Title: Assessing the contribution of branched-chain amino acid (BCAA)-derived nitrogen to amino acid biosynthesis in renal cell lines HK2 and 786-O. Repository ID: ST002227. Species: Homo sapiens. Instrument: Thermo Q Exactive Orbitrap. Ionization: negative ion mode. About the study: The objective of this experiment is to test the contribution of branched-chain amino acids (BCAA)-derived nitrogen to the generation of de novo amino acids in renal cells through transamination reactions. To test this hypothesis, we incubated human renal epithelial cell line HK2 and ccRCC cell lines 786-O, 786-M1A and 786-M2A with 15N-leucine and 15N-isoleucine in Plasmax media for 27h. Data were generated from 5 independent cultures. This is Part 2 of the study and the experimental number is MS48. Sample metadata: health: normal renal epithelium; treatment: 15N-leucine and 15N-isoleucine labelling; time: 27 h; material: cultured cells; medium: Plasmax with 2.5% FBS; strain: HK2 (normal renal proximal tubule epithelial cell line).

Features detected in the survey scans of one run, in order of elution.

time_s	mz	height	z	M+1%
571	162.076	1.7e5	-	-
571	163.061	1.5e5	-	-
571	693.266	8.8e4	-	-
571	120.055	7.6e4	-	-
571	389.076	6.4e4	-	-
571	330.170	6.2e4	-	-
571	458.145	6.0e4	-	-
571	214.038	5.8e4	-	-
571	187.097	5.6e4	-	-
571	223.108	5.4e4	-	-
571	562.196	5.0e4	-	-
573	328.026	9.0e5	-	-
573	110.072	2.5e5	-	-
573	154.068	1.9e5	-	-
573	295.101	1.7e5	-	-
573	159.066	1.5e5	-	-
573	540.215	1.4e5	-	-
573	154.080	1.2e5	-	-
573	253.958	1.0e5	-	-
573	173.010	8.5e4	-	-
573	170.054	7.3e4	-	-
573	125.000	6.5e4	-	-
573	236.026	5.3e4	-	-
574	129.092	5.0e5	-	-
574	289.116	3.6e5	-	-
574	309.131	1.7e5	-	-
574	324.057	1.2e5	-	-
574	181.026	1.0e5	-	-
574	394.145	8.0e4	-	-
574	343.062	7.6e4	-	-
574	78.958	6.5e4	-	-
574	235.120	6.3e4	-	-
574	136.051	5.7e4	-	-
574	310.101	5.7e4	-	-
574	154.073	5.0e4	-	-
574	318.079	5.0e4	-	-
575	124.121	1.5e5	-	-
575	402.077	1.1e5	-	-
575	411.164	1.0e5	-	-
575	219.186	9.1e4	-	-
575	409.145	8.1e4	-	-
575	241.011	7.7e4	-	-
575	644.265	7.3e4	-	-
575	292.071	6.1e4	-	-
575	381.109	6.0e4	-	-
575	471.146	5.7e4	-	-
575	108.021	5.0e4	-	-
575	132.066	4.9e4	-	-
576	226.048	4.4e5	-	-
576	331.113	4.0e5	1	14
576	242.079	1.9e5	-	-
576	134.061	1.7e5	-	-
576	466.166	1.7e5	-	-
576	340.077	1.4e5	-	-
576	251.960	1.2e5	-	-
576	360.068	1.0e5	-	-
576	300.084	9.9e4	-	-
576	213.016	9.3e4	-	-
576	154.042	9.1e4	-	-
576	329.026	8.7e4	-	-
576	207.003	8.7e4	-	-
576	282.091	8.0e4	-	-
576	316.116	7.6e4	-	-
576	371.065	6.6e4	-	-
576	513.196	5.8e4	-	-
576	298.046	5.4e4	-	-
576	229.082	5.3e4	-	-
576	346.039	5.1e4	-	-
576	236.977	4.9e4	-	-
578	96.969	5.2e5	-	-
578	192.987	5.0e5	-	-
578	176.043	3.8e5	1	9
578	302.100	2.8e5	-	-
578	230.019	1.9e5	-	-
578	262.144	1.2e5	-	-
578	428.108	9.7e4	-	-
578	78.959	7.2e4	-	-
578	254.988	7.0e4	-	-
579	240.143	1.4e5	-	-
579	215.039	1.2e5	-	-
579	219.003	1.1e5	-	-
579	94.993	9.9e4	-	-
579	170.101	6.4e4	-	-
579	127.040	6.2e4	-	-
579	103.003	6.1e4	-	-
580	108.012	4.5e5	-	-
580	239.039	3.6e5	-	-
580	285.063	1.9e5	-	-
580	152.995	1.9e5	-	-
580	261.063	1.4e5	-	-
580	411.089	1.1e5	-	-
580	133.086	5.7e4	-	-
581	281.977	4.2e5	-	-
581	288.075	1.4e5	-	-
581	420.117	7.0e4	-	-
581	359.954	7.0e4	-	-
581	214.970	5.3e4	-	-
581	283.973	5.0e4	-	-
583	446.041	7.4e4	-	-
583	217.057	6.2e4	-	-
584	298.000	7.3e4	-	-
585	90.971	7.0e5	-	-
585	89.043	1.0e5	-	-
585	206.046	5.7e4	-	-
586	193.034	2.3e5	-	-
586	128.035	1.7e5	-	-
586	374.093	1.0e5	-	-
586	94.993	1.0e5	-	-
588	196.053	2.4e5	-	-
588	94.977	6.3e4	-	-
588	172.949	5.7e4	-	-
588	236.952	5.0e4	-	-
589	119.048	6.5e4	-	-
592	208.934	7.8e5	-	-
592	96.969	7.5e5	-	-
592	134.864	3.7e5	-	-
592	210.931	3.3e5	-	-
592	288.908	2.1e5	-	-
592	134.894	1.3e5	-	-
592	347.102	8.7e4	-	-
592	347.074	7.0e4	-	-
592	287.911	6.7e4	-	-
593	286.911	3.7e5	-	-
593	209.933	7.5e4	-	-
593	274.880	5.1e4	-	-
594	80.917	1.9e5	-	-
594	312.913	5.3e4	-	-
595	234.921	1.7e5	-	-
595	219.186	8.7e4	-	-
595	94.983	7.2e4	-	-
595	219.209	6.3e4	-	-
595	172.965	5.9e4	-	-
595	94.990	5.8e4	-	-
597	131.046	3.2e5	-	-
597	162.959	2.6e5	-	-
597	302.072	9.0e4	-	-
599	125.900	6.2e5	-	-
599	96.969	6.2e5	-	-
599	275.053	1.1e5	-	-
599	94.971	5.7e4	-	-
600	129.092	4.8e5	-	-
600	113.035	2.9e5	-	-
600	140.919	1.2e5	-	-
600	172.949	5.2e4	-	-
600	145.042	4.9e4	-	-
602	230.038	4.6e5	1	6
602	78.919	1.6e5	-	-
602	322.112	1.4e5	-	-
602	94.993	1.2e5	-	-
602	385.145	7.6e4	-	-
602	239.076	6.3e4	-	-
602	145.079	5.0e4	-	-
603	313.112	4.0e5	-	-
603	403.554	1.7e5	2	51
603	397.003	1.4e5	-	-
603	229.043	9.2e4	-	-
603	418.964	6.1e4	-	-
603	321.023	6.0e4	-	-
604	319.026	7.1e5	-	-
604	167.043	6.9e5	-	-
604	127.051	6.4e5	1	5
604	207.035	1.5e5	-	-
604	273.007	1.3e5	-	-
604	313.000	1.1e5	-	-
604	320.023	9.2e4	-	-
604	378.971	8.7e4	-	-
604	325.124	7.2e4	-	-
604	125.035	7.1e4	-	-
604	371.130	5.6e4	-	-
604	101.072	5.0e4	-	-
605	299.096	5.6e5	-	-
605	128.035	4.5e5	1	8
605	95.025	9.5e4	-	-
605	364.955	5.1e4	-	-
605	343.061	5.1e4	-	-
607	113.035	6.4e5	-	-
607	96.969	5.8e5	-	-
607	168.043	3.6e5	-	-
607	166.022	6.3e4	-	-
607	300.093	5.0e4	-	-
607	314.108	5.0e4	-	-
608	305.010	4.9e5	-	-
608	129.092	4.8e5	-	-
608	114.019	4.3e5	-	-
608	241.216	5.0e4	-	-
609	76.970	3.1e5	-	-
609	285.081	2.8e5	-	-
609	132.043	2.1e5	-	-
609	142.917	1.2e5	-	-
609	166.957	9.8e4	-	-
609	382.988	9.1e4	-	-
609	306.009	5.2e4	-	-
609	215.028	5.2e4	-	-
610	153.027	2.8e5	-	-
610	308.097	9.6e4	-	-
610	193.020	9.1e4	-	-
610	258.992	7.9e4	-	-
610	365.134	6.6e4	-	-
612	216.023	3.9e5	-	-
612	249.054	1.9e5	-	-
